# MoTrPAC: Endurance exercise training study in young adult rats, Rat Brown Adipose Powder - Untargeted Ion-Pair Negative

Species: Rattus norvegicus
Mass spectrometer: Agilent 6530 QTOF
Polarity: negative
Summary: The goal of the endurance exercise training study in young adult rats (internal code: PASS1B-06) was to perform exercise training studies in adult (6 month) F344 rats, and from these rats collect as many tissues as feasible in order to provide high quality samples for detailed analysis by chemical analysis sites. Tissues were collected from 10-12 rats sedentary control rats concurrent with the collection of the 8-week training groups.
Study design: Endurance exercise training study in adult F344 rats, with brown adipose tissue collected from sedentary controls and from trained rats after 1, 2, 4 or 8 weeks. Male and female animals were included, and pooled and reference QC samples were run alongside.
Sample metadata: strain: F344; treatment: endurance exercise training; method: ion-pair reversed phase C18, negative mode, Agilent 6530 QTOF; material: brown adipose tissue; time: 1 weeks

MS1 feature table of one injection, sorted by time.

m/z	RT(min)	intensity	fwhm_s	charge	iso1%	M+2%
438.970	7.89	5.5e3	6	-	-	-
861.027	7.89	5.4e3	6	1	26	20
503.000	7.89	5.0e3	7	1	21	-
685.015	7.89	4.8e3	7	1	24	-
441.946	7.89	4.0e3	6	-	-	-
1185.059	7.89	3.8e3	5	1	43	-
302.004	7.89	3.8e3	7	-	-	-
1031.030	7.89	3.6e3	7	1	39	-
769.990	7.89	3.4e3	4	1	24	-
280.023	7.89	2.9e3	7	-	-	-
442.987	7.89	2.9e3	6	-	-	-
509.017	7.89	2.8e3	7	-	-	-
471.040	7.89	2.5e3	5	-	-	-
706.993	7.89	2.4e3	8	-	-	-
745.032	7.89	2.4e3	6	-	-	-
211.002	7.89	2.4e3	7	-	-	-
754.024	7.91	1.1e4	6	1	32	12
423.970	7.91	9.8e3	6	1	17	-
429.989	7.91	9.5e3	7	-	-	-
427.014	7.91	8.8e3	7	1	19	-
386.025	7.91	8.0e3	6	-	-	-
748.007	7.91	5.3e3	6	1	27	-
486.968	7.91	5.3e3	6	-	-	-
691.028	7.91	5.3e3	6	-	-	-
481.018	7.91	3.9e3	6	-	-	-
767.023	7.91	3.6e3	6	1	32	-
661.081	7.91	3.2e3	5	-	-	-
789.003	7.91	3.1e3	6	-	-	-
1100.043	7.91	3.0e3	6	1	42	-
1094.025	7.91	2.6e3	5	-	-	-
524.983	7.91	2.4e3	7	1	41	-
505.977	7.92	3.8e3	7	-	-	-
508.950	7.92	2.6e3	5	-	-	-
832.984	7.92	2.5e3	9	-	-	-
492.985	7.94	7.2e3	9	1	13	-
527.961	7.94	2.7e3	7	-	-	-
693.009	7.99	4.1e3	4	-	-	-
422.925	7.99	4.1e3	4	-	-	-
708.020	7.99	3.6e3	5	-	-	-
141.007	7.99	2.6e3	5	-	-	-
1034.061	8.01	3.8e3	5	-	-	-
143.982	8.01	3.1e3	5	-	-	-
780.121	8.01	2.9e3	5	-	-	-
1056.040	8.01	2.9e3	5	-	-	-
1019.050	8.01	2.9e3	5	1	24	-
717.018	8.02	8.3e3	5	-	-	-
816.999	8.02	8.3e3	4	1	29	-
1043.059	8.02	7.7e3	4	1	41	16
446.933	8.02	6.0e3	5	-	-	-
1102.031	8.02	5.6e3	4	-	-	-
368.996	8.02	5.6e3	5	-	-	-
444.982	8.02	4.6e3	5	1	23	-
1065.043	8.02	4.4e3	4	-	-	-
434.041	8.02	4.1e3	5	1	24	-
810.982	8.02	3.6e3	4	-	-	-
447.951	8.02	3.5e3	5	-	-	-
532.008	8.02	3.2e3	13	-	-	-
468.979	8.02	2.5e3	4	-	-	-
1087.019	8.02	2.2e3	5	-	-	-
982.922	8.04	1.0e4	5	1	23	-
384.005	8.04	1.0e4	5	-	-	-
410.007	8.04	9.5e3	4	-	-	-
1117.040	8.04	8.8e3	4	-	-	-
364.030	8.04	5.7e3	4	-	-	-
979.948	8.04	5.3e3	5	-	-	-
832.008	8.04	5.3e3	5	-	-	-
461.943	8.04	5.0e3	4	-	-	-
459.988	8.04	4.6e3	4	-	-	-
749.037	8.04	2.5e3	4	-	-	-
376.093	8.04	2.4e3	4	-	-	-
825.993	8.04	2.3e3	4	-	-	-
754.010	8.04	2.3e3	4	-	-	-
826.051	8.07	2.9e3	6	-	-	-
766.158	8.12	2.7e3	6	1	21	-
214.181	8.14	4.8e3	25	-	-	-
234.976	8.15	2.8e3	27	-	-	-
463.009	8.19	2.4e3	13	1	21	-
383.984	8.22	2.4e3	25	-	-	-
219.978	8.24	5.1e3	25	-	-	-
143.992	8.24	3.9e3	25	-	-	-
243.899	8.24	2.4e3	21	-	-	-
161.914	8.25	4.4e3	19	-	-	-
217.003	8.27	8.0e3	25	-	-	-
301.980	8.27	2.2e3	25	-	-	-
299.006	8.30	4.0e3	25	-	-	-
134.047	8.34	4.2e3	6	-	-	-
296.082	8.34	2.4e3	6	-	-	-
356.104	8.34	2.3e3	6	-	-	-
1051.945	8.35	8.4e3	4	1	40	10
434.072	8.35	5.0e3	6	1	21	-
116.929	8.35	2.9e3	10	-	-	-
1037.929	8.35	2.9e3	8	-	-	-
141.017	8.37	3.8e3	24	-	-	-
401.899	8.37	2.3e3	13	-	-	-
354.134	8.39	5.9e3	5	1	17	-
225.927	8.39	5.1e3	23	-	-	-
358.198	8.39	2.6e3	11	1	30	-
420.043	8.44	6.0e3	5	-	-	-
59.015	8.44	3.8e3	5	-	-	-
130.944	8.44	3.7e3	19	-	-	-
